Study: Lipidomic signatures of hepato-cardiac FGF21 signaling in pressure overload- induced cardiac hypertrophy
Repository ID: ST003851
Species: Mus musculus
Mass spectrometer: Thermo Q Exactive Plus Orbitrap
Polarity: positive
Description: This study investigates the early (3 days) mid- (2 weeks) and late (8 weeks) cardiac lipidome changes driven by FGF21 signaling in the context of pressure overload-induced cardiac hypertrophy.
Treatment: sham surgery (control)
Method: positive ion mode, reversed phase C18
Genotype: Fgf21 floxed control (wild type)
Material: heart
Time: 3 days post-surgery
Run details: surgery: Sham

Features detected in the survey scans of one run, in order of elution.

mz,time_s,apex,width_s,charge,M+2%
606.4490,214,2.3e5,6,1,-
756.6190,214,1.6e5,5,-,-
154.1224,214,1.4e5,4,-,-
483.4516,214,1.2e5,4,-,-
668.5670,215,5.1e5,4,1,-
195.1228,215,1.5e5,28,-,-
312.3255,215,9.1e4,4,-,-
484.4359,216,2.9e5,9,1,-
705.5777,217,1.1e5,5,-,-
510.4518,217,9.4e4,8,1,-
806.5337,217,8.7e4,7,1,-
772.5487,217,1.2e5,9,1,-
790.5591,217,1.1e5,10,1,-
762.5073,218,1.1e5,7,1,-
778.5022,219,1.6e5,5,1,-
796.5488,219,1.0e5,7,1,-
478.4257,220,1.1e5,5,-,-
798.5653,220,1.1e5,9,1,-
860.5442,223,1.7e5,5,1,-
361.2733,223,1.1e5,5,-,-
866.5917,223,9.8e4,10,-,-
712.5939,223,1.7e5,5,1,-
788.5235,223,8.1e4,12,1,-
410.3180,224,2.5e5,5,1,-
624.5417,225,6.8e5,4,1,-
804.5183,225,1.0e5,6,1,-
848.5811,226,8.5e4,6,1,-
886.5603,227,2.0e5,5,1,-
387.2893,227,1.4e5,5,-,-
891.5157,227,7.8e4,4,-,-
806.5701,227,1.3e5,69,1,-
473.2649,228,2.0e5,49,1,-
378.2483,228,9.9e4,205,-,-
784.5285,228,9.2e4,7,1,-
176.1393,228,7.7e4,72,-,-
434.2747,228,7.4e4,183,-,-
167.1179,229,1.4e5,284,-,-
836.5445,230,1.1e6,5,1,-
337.2732,230,9.8e5,5,1,-
385.2737,230,8.0e5,6,1,-
841.4999,230,4.8e5,5,1,13
864.5758,230,2.4e5,5,1,-
819.5180,230,2.2e5,5,1,-
878.5914,230,1.5e5,5,1,-
863.4818,230,1.4e5,5,1,-
920.6382,230,1.2e5,4,1,-
801.5075,230,9.9e4,5,-,-
906.6226,230,9.9e4,4,1,-
521.4318,233,1.7e5,4,1,-
511.4839,233,1.1e5,4,-,-
424.3785,233,9.0e4,6,-,-
593.4894,233,8.8e4,4,-,-
808.5496,233,8.6e4,6,-,-
826.5392,233,1.0e6,7,1,14
665.5107,233,1.3e5,5,1,-
668.5680,235,2.1e5,5,1,-
580.5157,237,8.2e5,5,1,7
438.5036,237,9.5e4,5,-,-
488.8819,238,7.8e4,4,2,-
213.1905,238,7.5e4,56,-,-
690.4504,240,8.7e4,6,1,-
762.5076,241,8.6e4,7,1,-
810.5439,241,7.6e4,8,1,104
962.7410,242,1.1e6,5,1,19
321.5848,242,4.6e5,5,3,-
752.5231,242,7.0e4,11,1,-
838.5600,243,1.4e5,11,1,23
594.4498,243,1.4e5,7,1,-
195.1227,244,1.4e5,5,-,-
810.5643,244,8.6e4,6,1,-
820.5492,244,8.5e4,8,1,-
618.4737,244,7.3e4,4,-,-
640.4552,244,7.3e4,4,-,-
385.2735,244,9.5e4,5,-,-
886.5598,244,7.2e4,5,1,-
784.4915,245,3.5e5,6,1,11
344.2943,245,2.8e5,4,1,-
856.5129,245,1.2e5,9,1,-
612.1638,246,1.3e5,7,1,-
387.2891,246,9.3e4,7,-,-
336.2596,247,9.0e5,5,3,-
239.2246,247,1.1e5,53,-,-
848.5807,248,8.7e4,9,1,-
624.5413,249,2.1e5,5,1,-
801.5530,249,1.0e5,4,-,-
470.4723,250,8.4e4,5,-,-
337.2732,251,6.8e5,6,1,-
882.5288,251,2.9e5,9,1,16
788.5445,251,2.7e5,5,1,-
793.5001,251,1.6e5,5,1,-
771.5180,251,9.4e4,6,1,-
766.4816,252,8.8e4,6,1,-
536.4892,253,7.1e5,5,1,-
776.5814,253,9.1e4,8,1,-
844.5492,253,7.2e4,8,1,-
648.5415,253,7.1e4,8,-,-
802.5389,255,1.4e6,7,1,12
824.5207,255,8.4e4,8,1,-
712.5282,255,7.8e4,4,-,-
774.5648,255,7.0e4,16,1,-
874.5361,256,2.0e5,6,1,-
496.4726,257,2.1e5,5,1,-
778.5387,258,7.0e5,10,1,13
796.5491,258,1.1e5,8,1,-
832.5126,260,1.3e5,11,1,-
1006.7665,261,1.5e6,5,1,20
336.2596,261,3.0e5,5,3,-
623.5035,262,1.8e5,5,1,-
900.5595,262,1.6e5,5,1,-
905.5148,262,9.2e4,5,1,-
597.4878,262,8.9e4,5,-,-
850.5957,263,2.9e5,13,1,16
446.3109,263,8.8e4,136,-,-
195.1226,263,1.5e5,19,-,-
736.5277,263,7.7e4,14,-,-
340.3203,264,4.5e5,5,1,-
737.6035,264,2.7e5,6,1,-
866.5902,264,2.3e5,14,1,-
752.5224,264,1.6e5,9,1,-
369.3050,264,1.3e5,5,2,-
848.5793,265,3.3e5,9,1,-
787.5955,265,1.8e5,5,1,34
836.5432,265,8.3e4,6,1,-
580.5142,266,1.3e5,6,-,-
858.5273,266,7.8e4,13,-,-
823.6047,267,1.2e6,5,1,12
412.3053,267,6.5e5,5,2,-
693.5410,267,3.7e5,5,1,-
692.4651,267,9.3e4,6,1,-
850.5348,268,1.1e6,7,1,7
514.5342,268,5.5e5,7,1,7
424.4872,268,3.3e5,123,-,-
776.2321,269,2.9e5,4,1,46
886.6064,269,1.6e5,5,1,-
935.5129,269,1.1e5,9,1,-
706.5824,269,8.5e4,7,-,-
866.5101,269,8.4e4,7,-,-
760.4914,270,9.9e4,11,1,-
810.5074,271,9.0e5,6,1,14
599.5034,271,3.7e5,6,1,-
618.4646,271,3.0e5,5,1,-
876.5591,271,2.4e5,6,1,-
632.4803,271,1.8e5,5,-,-
859.5321,271,1.2e5,7,1,-
881.5145,271,1.1e5,6,-,-
832.4884,271,8.9e4,6,1,-
728.5225,272,3.1e5,9,1,-
808.5491,272,7.3e4,10,-,-
522.4647,273,1.5e6,5,1,-
536.4803,273,1.0e6,5,1,-
435.3595,273,5.5e5,5,1,-
492.4621,273,5.1e5,5,1,-
838.5592,273,4.3e5,7,1,12
480.4175,273,2.1e5,5,-,-
494.4330,273,1.7e5,5,-,-
339.2887,274,2.8e5,7,1,-
385.2733,274,1.9e5,6,1,-
843.5146,274,1.1e5,5,1,-
752.5380,275,2.8e5,5,1,-
766.5537,275,1.5e5,5,1,-
710.4908,275,1.5e5,5,1,-
723.4861,275,1.4e5,5,1,-
724.5067,275,9.4e4,5,-,-
647.4224,275,8.1e4,5,-,-
717.5541,276,1.3e5,7,1,-
824.5435,276,7.4e4,10,-,-
806.5339,277,2.6e5,6,1,-
820.5492,277,8.2e4,7,1,-
608.4650,279,7.5e5,10,1,6
525.4990,279,7.2e5,5,1,-
438.3936,279,5.0e5,6,1,-
539.5146,279,3.7e5,4,1,-
483.4518,279,2.3e5,5,1,-
497.4673,279,1.4e5,5,-,-
933.6316,281,5.1e5,7,1,19
863.5545,281,4.2e5,7,1,13
647.5030,281,2.8e5,8,1,-
796.5483,281,2.6e5,8,1,-
868.5097,281,1.5e5,7,1,-
846.5275,281,1.4e5,8,1,-
195.1224,281,1.4e5,10,-,-
866.5689,281,1.3e5,8,1,-
360.2379,281,1.3e5,206,-,-
947.6472,282,2.8e5,7,1,17
891.5847,282,2.6e5,8,1,-
905.6006,282,2.5e5,7,1,-
830.4699,282,1.6e5,7,1,-
904.5797,282,9.0e4,7,-,-
890.5636,282,8.3e4,5,1,-
900.5530,283,1.4e6,12,1,17
808.4880,283,8.4e5,7,1,13
936.6209,283,4.0e5,6,1,22
512.4667,283,2.5e5,11,1,-
916.5238,283,1.6e5,7,1,-
873.6112,283,9.5e4,7,-,-
760.5269,283,7.5e4,10,-,-
816.5528,284,7.6e5,7,1,16
894.5989,284,5.5e5,7,1,19
427.3773,284,4.1e5,5,1,-
472.4351,284,3.6e5,6,1,-
